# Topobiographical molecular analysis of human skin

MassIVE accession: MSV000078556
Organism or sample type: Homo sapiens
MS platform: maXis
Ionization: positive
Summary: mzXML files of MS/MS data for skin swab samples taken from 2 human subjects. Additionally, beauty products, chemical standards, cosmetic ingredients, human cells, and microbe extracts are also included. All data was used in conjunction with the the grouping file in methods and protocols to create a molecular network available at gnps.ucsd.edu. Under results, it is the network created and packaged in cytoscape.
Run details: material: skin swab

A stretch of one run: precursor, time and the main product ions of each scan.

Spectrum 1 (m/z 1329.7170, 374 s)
219.1462 (24), 377.2379 (23), 467.2845 (23), 527.3145 (25), 707.3857 (29), 850.3873 (28), 909.4249 (27), 910.4029 (30), 1029.4694 (34), 1089.5078 (30), 1090.4427 (26), 1090.4939 (25), 1090.5177 (32), 1091.5322 (25), 1149.5007 (50), 1150.5253 (35), 1209.5310 (57), 1210.5253 (43), 1212.5436 (33), 1269.5493 (100), 1270.5580 (80), 1271.5509 (64)

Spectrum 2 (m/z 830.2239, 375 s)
178.0961 (64), 195.1234 (64), 200.1319 (64), 231.0795 (100), 245.0332 (51), 297.1799 (53), 346.1061 (68), 347.1202 (62), 357.1810 (51), 366.6822 (53), 445.1717 (83), 446.1854 (60), 469.2682 (53), 470.2809 (53), 491.4243 (51), 500.7502 (66), 558.9455 (51), 719.5859 (64), 730.4371 (53), 753.4797 (55), 766.3677 (68), 802.8734 (57)

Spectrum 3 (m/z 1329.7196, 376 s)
119.0867 (23), 141.0691 (22), 185.1296 (21), 297.1579 (22), 407.2645 (22), 708.3751 (35), 969.4609 (38), 1029.4686 (40), 1089.4678 (16), 1090.5016 (30), 1091.4794 (16), 1149.5195 (46), 1150.5162 (32), 1209.5336 (69), 1210.5299 (36), 1211.5447 (16), 1269.5530 (100), 1270.5594 (53), 1271.5468 (24), 1325.6232 (22), 1326.6410 (18), 1327.5732 (23)

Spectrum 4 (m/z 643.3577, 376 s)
125.1334 (7), 128.9835 (6), 149.0627 (7), 165.0870 (6), 188.1030 (6), 209.1343 (6), 258.1541 (7), 259.1966 (6), 313.1797 (6), 315.1303 (6), 365.1351 (100), 366.1398 (30), 367.1395 (8), 381.3464 (6), 385.1803 (7), 427.3682 (6), 434.0691 (7), 442.2007 (7), 560.6013 (8), 619.5521 (6), 626.4051 (6), 641.4136 (7)

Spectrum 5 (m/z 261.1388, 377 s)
112.9972 (40), 129.0196 (49), 140.0001 (51), 151.1526 (47), 160.9948 (64), 167.1138 (40), 191.1502 (45), 207.1394 (100), 227.1620 (43)

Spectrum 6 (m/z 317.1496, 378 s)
105.0327 (37), 149.0229 (9), 149.0593 (100), 150.0626 (29), 178.0931 (6), 185.0830 (7), 195.0123 (9), 199.0616 (8), 204.0292 (8), 204.9732 (8), 219.0992 (7), 251.0726 (9), 260.0775 (10), 261.1046 (7), 267.0528 (8), 279.1029 (7), 283.0427 (8), 289.0617 (7), 297.0677 (13), 298.0664 (8), 315.0754 (8), 315.1919 (9)

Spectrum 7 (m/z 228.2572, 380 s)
106.0363 (35), 107.0871 (42), 118.9250 (34), 123.0780 (35), 128.9563 (34), 133.1028 (42), 139.9577 (31), 143.9514 (34), 149.0597 (100), 151.1110 (31), 163.0750 (31), 163.9391 (50), 167.9192 (35), 169.1245 (35), 185.1046 (40), 186.0146 (34), 186.9567 (34), 195.1139 (34), 199.0027 (34), 204.1144 (37), 206.1019 (37), 209.1487 (32)

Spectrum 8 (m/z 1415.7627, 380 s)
180.0996 (28), 217.1018 (27), 234.1550 (30), 237.1644 (28), 326.1967 (30), 551.2913 (27), 613.3397 (32), 733.3881 (38), 853.4257 (30), 1115.5098 (28), 1116.5322 (35), 1235.5477 (61), 1236.5421 (44), 1237.5518 (31), 1295.5707 (65), 1296.5632 (100), 1297.5704 (29), 1355.5830 (91), 1356.5802 (96), 1406.5350 (29), 1410.6672 (41), 1411.6718 (46)

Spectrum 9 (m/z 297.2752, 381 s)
101.0597 (12), 109.1034 (23), 111.0790 (11), 121.1046 (14), 123.1166 (30), 125.0955 (12), 127.1106 (34), 137.1319 (19), 139.1096 (17), 149.1572 (11), 151.1123 (20), 155.1408 (11), 169.1210 (100), 170.1233 (21), 209.1557 (15), 221.1167 (11), 233.2228 (12), 243.2127 (13), 251.2331 (14), 257.2420 (14), 261.2158 (20), 279.2303 (68)

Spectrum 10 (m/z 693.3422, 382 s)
135.0157 (9), 296.1799 (9), 302.1496 (8), 337.1046 (35), 338.1102 (9), 349.1976 (9), 364.1433 (10), 366.1265 (8), 379.1506 (100), 379.2306 (8), 380.1516 (33), 381.1086 (17), 381.1508 (11), 385.0280 (8), 399.2799 (9), 408.8175 (9), 434.0731 (9), 451.3238 (9), 455.3411 (10), 463.1037 (9), 588.6271 (9), 690.4926 (11)

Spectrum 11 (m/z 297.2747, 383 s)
95.0850 (5), 103.0804 (5), 107.9653 (5), 109.1012 (5), 117.0699 (5), 135.1136 (8), 141.1261 (10), 143.0036 (5), 149.0966 (6), 161.1284 (6), 168.1408 (5), 169.1581 (32), 183.1376 (100), 184.1412 (11), 197.0276 (5), 209.1242 (5), 251.2367 (90), 252.2394 (18), 257.2491 (7), 261.2197 (6), 279.2308 (13), 280.2316 (6)

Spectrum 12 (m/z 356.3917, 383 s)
102.0896 (7), 105.0337 (18), 117.0806 (7), 119.0455 (12), 120.0508 (7), 125.0978 (7), 163.0766 (19), 173.1036 (7), 177.0906 (49), 177.1183 (7), 187.0329 (6), 301.2724 (7), 308.3386 (10), 309.8915 (7), 313.2922 (6), 315.8876 (7), 318.3447 (6), 328.1927 (10), 331.3055 (8), 338.3455 (100), 339.3446 (16), 339.3873 (9)
